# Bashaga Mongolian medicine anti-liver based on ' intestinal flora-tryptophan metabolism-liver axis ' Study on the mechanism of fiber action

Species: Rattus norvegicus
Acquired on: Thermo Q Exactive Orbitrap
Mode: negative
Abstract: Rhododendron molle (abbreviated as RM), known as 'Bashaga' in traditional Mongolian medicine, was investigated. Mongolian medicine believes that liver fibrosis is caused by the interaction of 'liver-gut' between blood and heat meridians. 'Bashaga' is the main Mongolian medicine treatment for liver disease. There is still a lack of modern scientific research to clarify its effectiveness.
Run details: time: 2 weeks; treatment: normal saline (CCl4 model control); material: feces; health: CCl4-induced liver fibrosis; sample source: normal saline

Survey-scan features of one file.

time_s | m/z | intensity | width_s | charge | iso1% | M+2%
726 | 261.813 | 2.8e4 | 32 | - | - | -
726 | 126.935 | 2.6e4 | 24 | - | - | -
726 | 668.474 | 2.6e4 | 30 | - | - | -
726 | 243.797 | 2.4e4 | 30 | - | - | -
729 | 131.035 | 1.1e5 | 9 | - | - | -
729 | 241.899 | 9.8e4 | 39 | - | - | -
729 | 145.051 | 9.0e4 | 21 | - | - | -
729 | 645.836 | 7.0e4 | 24 | - | - | -
729 | 535.858 | 5.2e4 | 58 | - | - | -
729 | 134.035 | 3.0e4 | 19 | - | - | -
729 | 951.798 | 2.7e4 | 15 | - | - | -
731 | 587.827 | 8.7e4 | 47 | - | - | -
731 | 195.905 | 5.4e4 | 24 | - | - | -
731 | 743.813 | 4.3e4 | 19 | - | - | -
731 | 505.300 | 3.8e4 | 15 | - | - | -
733 | 741.809 | 4.4e5 | 54 | - | - | -
733 | 126.904 | 4.4e5 | 83 | - | - | -
733 | 244.896 | 3.7e5 | 32 | - | - | -
733 | 264.944 | 3.3e5 | 15 | - | - | -
733 | 346.930 | 2.6e5 | 9 | - | - | -
733 | 249.892 | 2.5e5 | 58 | - | - | -
733 | 911.764 | 2.3e5 | 34 | - | - | -
733 | 197.906 | 2.2e5 | 56 | - | - | -
733 | 115.915 | 2.0e5 | 13 | - | - | -
733 | 421.227 | 1.9e5 | 11 | 1 | 33 | -
733 | 118.926 | 1.5e5 | 24 | - | - | -
733 | 554.863 | 1.2e5 | 64 | - | - | -
733 | 121.003 | 1.2e5 | 32 | - | - | -
733 | 193.086 | 1.2e5 | 13 | - | - | -
733 | 107.955 | 1.1e5 | 26 | - | - | -
733 | 221.874 | 1.1e5 | 15 | - | - | -
733 | 147.962 | 1.1e5 | 15 | - | - | -
733 | 328.052 | 1.1e5 | 9 | - | - | -
733 | 198.904 | 1.0e5 | 15 | - | - | -
733 | 218.876 | 1.0e5 | 6 | - | - | -
733 | 996.740 | 9.7e4 | 39 | - | - | -
733 | 519.242 | 9.7e4 | 13 | - | - | -
733 | 146.035 | 9.3e4 | 28 | - | - | -
733 | 228.904 | 9.2e4 | 11 | - | - | -
733 | 239.944 | 9.2e4 | 6 | - | - | -
733 | 115.952 | 8.9e4 | 19 | - | - | -
733 | 233.154 | 8.8e4 | 9 | - | - | -
733 | 348.926 | 7.2e4 | 11 | - | - | -
733 | 450.880 | 6.9e4 | 49 | - | - | -
733 | 552.898 | 6.9e4 | 21 | - | - | -
733 | 397.226 | 6.6e4 | 11 | - | - | -
733 | 283.935 | 6.6e4 | 13 | - | - | -
733 | 620.835 | 6.4e4 | 19 | - | - | -
733 | 143.921 | 6.1e4 | 9 | - | - | -
733 | 188.903 | 5.7e4 | 54 | - | - | -
733 | 237.839 | 5.6e4 | 15 | - | - | -
733 | 165.916 | 5.6e4 | 9 | - | - | -
733 | 223.872 | 5.6e4 | 11 | - | - | -
733 | 230.881 | 5.6e4 | 15 | - | - | -
733 | 453.395 | 5.5e4 | 17 | - | - | -
733 | 598.516 | 5.4e4 | 15 | - | - | -
733 | 211.026 | 5.4e4 | 19 | - | - | -
733 | 207.914 | 5.2e4 | 26 | - | - | -
733 | 214.928 | 5.1e4 | 11 | - | - | -
733 | 245.882 | 5.0e4 | 17 | - | - | -
733 | 809.795 | 5.0e4 | 24 | - | - | -
733 | 842.759 | 4.9e4 | 34 | - | - | -
733 | 487.874 | 3.0e4 | 32 | - | - | -
733 | 115.002 | 2.9e4 | 39 | - | - | -
733 | 240.902 | 2.8e4 | 45 | - | - | -
733 | 212.021 | 2.3e4 | 26 | - | - | -
733 | 167.931 | 2.2e4 | 26 | - | - | -
733 | 275.904 | 1.8e4 | 24 | - | - | -
735 | 826.786 | 2.8e5 | 49 | - | - | -
735 | 226.909 | 2.6e5 | 11 | - | - | -
735 | 169.015 | 2.5e5 | 34 | - | - | -
735 | 159.918 | 2.2e5 | 36 | - | - | -
735 | 182.918 | 2.2e5 | 11 | - | - | -
735 | 137.023 | 2.0e5 | 30 | - | - | -
735 | 243.894 | 2.0e5 | 49 | - | - | -
735 | 216.880 | 1.7e5 | 9 | - | - | -
735 | 186.905 | 1.6e5 | 15 | - | - | -
735 | 219.946 | 1.5e5 | 9 | - | - | -
735 | 196.026 | 1.4e5 | 36 | - | - | -
735 | 356.047 | 1.4e5 | 11 | - | - | -
735 | 326.834 | 1.1e5 | 30 | - | - | -
735 | 144.019 | 1.1e5 | 41 | - | - | -
735 | 203.020 | 1.0e5 | 43 | - | - | -
735 | 247.941 | 1.0e5 | 6 | - | - | -
735 | 639.841 | 9.1e4 | 47 | - | - | -
735 | 184.914 | 9.0e4 | 11 | - | - | -
735 | 175.025 | 8.0e4 | 23 | - | - | -
735 | 109.003 | 7.3e4 | 15 | - | - | -
735 | 197.010 | 6.8e4 | 19 | - | - | -
735 | 114.008 | 5.2e4 | 21 | - | - | -
735 | 163.917 | 5.0e4 | 26 | - | - | -
735 | 171.066 | 4.9e4 | 6 | - | - | -
735 | 169.876 | 4.6e4 | 17 | - | - | -
735 | 158.035 | 4.5e4 | 15 | - | - | -
735 | 181.014 | 3.8e4 | 17 | - | - | -
735 | 116.931 | 3.4e4 | 19 | - | - | -
735 | 149.009 | 2.4e4 | 26 | - | - | -
735 | 149.986 | 2.4e4 | 19 | - | - | -
735 | 143.035 | 2.3e4 | 36 | - | - | -
735 | 151.014 | 2.0e4 | 30 | - | - | -
737 | 580.989 | 2.2e5 | 9 | - | - | -
737 | 218.906 | 2.2e5 | 36 | - | - | -
737 | 121.998 | 1.4e5 | 39 | - | - | -
737 | 245.889 | 9.1e4 | 24 | - | - | -
737 | 187.025 | 8.3e4 | 41 | - | - | -
737 | 605.478 | 8.2e4 | 32 | - | - | -
737 | 390.904 | 7.4e4 | 45 | - | - | -
737 | 130.040 | 6.6e4 | 24 | - | - | -
737 | 150.990 | 6.6e4 | 32 | - | - | -
737 | 117.019 | 6.5e4 | 15 | - | - | -
737 | 139.928 | 6.4e4 | 26 | - | - | -
737 | 118.003 | 6.3e4 | 13 | - | - | -
737 | 107.024 | 6.3e4 | 34 | - | - | -
737 | 153.868 | 5.5e4 | 13 | - | - | -
737 | 194.010 | 5.4e4 | 26 | - | - | -
737 | 866.821 | 5.0e4 | 62 | - | - | -
737 | 157.051 | 4.8e4 | 26 | - | - | -
737 | 115.926 | 3.8e4 | 15 | - | - | -
737 | 167.035 | 2.2e4 | 34 | - | - | -
737 | 163.908 | 1.9e4 | 30 | - | - | -
739 | 161.009 | 4.2e5 | 43 | 1 | 4 | -
739 | 132.019 | 1.4e5 | 34 | - | - | -
739 | 250.892 | 8.8e4 | 51 | - | - | -
739 | 199.901 | 8.1e4 | 34 | - | - | -
739 | 171.030 | 7.3e4 | 15 | - | - | -
739 | 199.025 | 6.9e4 | 34 | - | - | -
739 | 724.818 | 6.1e4 | 34 | - | - | -
739 | 148.014 | 4.9e4 | 32 | - | - | -
739 | 124.954 | 4.3e4 | 15 | - | - | -
739 | 818.730 | 2.4e4 | 34 | - | - | -
741 | 106.003 | 2.6e5 | 41 | - | - | -
741 | 383.189 | 2.4e5 | 11 | - | - | -
741 | 248.893 | 2.2e5 | 66 | - | - | -
741 | 469.886 | 2.0e5 | 60 | - | - | -
741 | 142.923 | 1.7e5 | 28 | - | - | -
741 | 163.911 | 1.3e5 | 15 | - | - | -
741 | 141.020 | 1.3e5 | 34 | - | - | -
741 | 235.843 | 1.1e5 | 32 | - | - | -
741 | 145.918 | 7.7e4 | 32 | - | - | -
741 | 140.024 | 6.9e4 | 32 | - | - | -
741 | 403.903 | 6.7e4 | 41 | - | - | -
741 | 378.157 | 6.1e4 | 11 | - | - | -
741 | 236.979 | 5.4e4 | 24 | - | - | -
741 | 149.987 | 4.7e4 | 15 | - | - | -
741 | 172.014 | 4.4e4 | 21 | - | - | -
741 | 155.035 | 4.1e4 | 32 | - | - | -
741 | 258.943 | 4.0e4 | 13 | - | - | -
741 | 190.938 | 2.3e4 | 13 | - | - | -
741 | 281.992 | 1.9e4 | 21 | - | - | -
744 | 165.934 | 4.4e5 | 32 | - | - | -
744 | 578.973 | 2.5e5 | 6 | - | - | -
744 | 580.970 | 2.1e5 | 6 | - | - | -
744 | 115.915 | 1.8e5 | 26 | - | - | -
744 | 249.919 | 1.7e5 | 41 | - | - | -
744 | 177.908 | 8.3e4 | 30 | - | - | -
744 | 161.939 | 7.1e4 | 24 | - | - | -
744 | 680.943 | 5.8e4 | 15 | - | - | -
744 | 672.804 | 5.8e4 | 28 | - | - | -
744 | 166.934 | 5.6e4 | 13 | - | - | -
744 | 757.781 | 5.1e4 | 49 | - | - | -
744 | 626.793 | 5.0e4 | 15 | - | - | -
744 | 658.835 | 5.0e4 | 17 | - | - | -
744 | 164.009 | 4.2e4 | 28 | - | - | -
744 | 163.940 | 2.2e4 | 21 | - | - | -
746 | 409.206 | 1.9e5 | 6 | - | - | -
746 | 243.995 | 4.1e4 | 17 | - | - | -
746 | 232.940 | 2.4e4 | 43 | - | - | -
746 | 368.937 | 2.4e4 | 24 | - | - | -
748 | 550.281 | 4.2e4 | 36 | - | - | -
750 | 739.766 | 1.7e5 | 24 | - | - | -
750 | 541.816 | 8.9e4 | 28 | - | - | -
750 | 402.895 | 1.9e4 | 15 | - | - | -
752 | 654.789 | 2.5e5 | 30 | 1 | 17 | -
752 | 118.926 | 1.7e5 | 19 | - | - | -
752 | 824.743 | 1.2e5 | 26 | - | - | -
752 | 531.073 | 8.2e4 | 9 | - | - | -
752 | 400.856 | 7.6e4 | 24 | - | - | -
752 | 200.954 | 6.2e4 | 19 | - | - | -
752 | 146.918 | 2.7e4 | 49 | - | - | -
754 | 328.830 | 5.4e4 | 30 | - | - | -
754 | 189.934 | 4.5e4 | 30 | - | - | -
756 | 157.900 | 7.4e4 | 17 | - | - | -
756 | 312.884 | 2.1e4 | 28 | - | - | -
759 | 511.273 | 8.9e4 | 13 | - | - | -
759 | 909.720 | 8.5e4 | 26 | - | - | -
759 | 598.916 | 6.1e4 | 11 | - | - | -
759 | 199.864 | 5.4e4 | 22 | - | - | -
759 | 650.703 | 4.0e4 | 17 | - | - | -
759 | 241.849 | 2.4e4 | 26 | - | - | -
759 | 262.839 | 2.3e4 | 15 | - | - | -
759 | 334.745 | 2.3e4 | 15 | - | - | -
761 | 399.856 | 4.3e5 | 30 | - | - | -
761 | 569.811 | 3.5e5 | 34 | 1 | 19 | -
761 | 261.839 | 1.3e5 | 22 | - | - | -
761 | 186.911 | 1.0e5 | 41 | - | - | -
761 | 408.791 | 9.0e4 | 26 | - | - | -
761 | 737.724 | 8.7e4 | 22 | 1 | 31 | -
761 | 231.899 | 5.8e4 | 17 | - | - | -
761 | 578.746 | 5.2e4 | 24 | - | - | -
761 | 907.677 | 4.8e4 | 17 | - | - | -
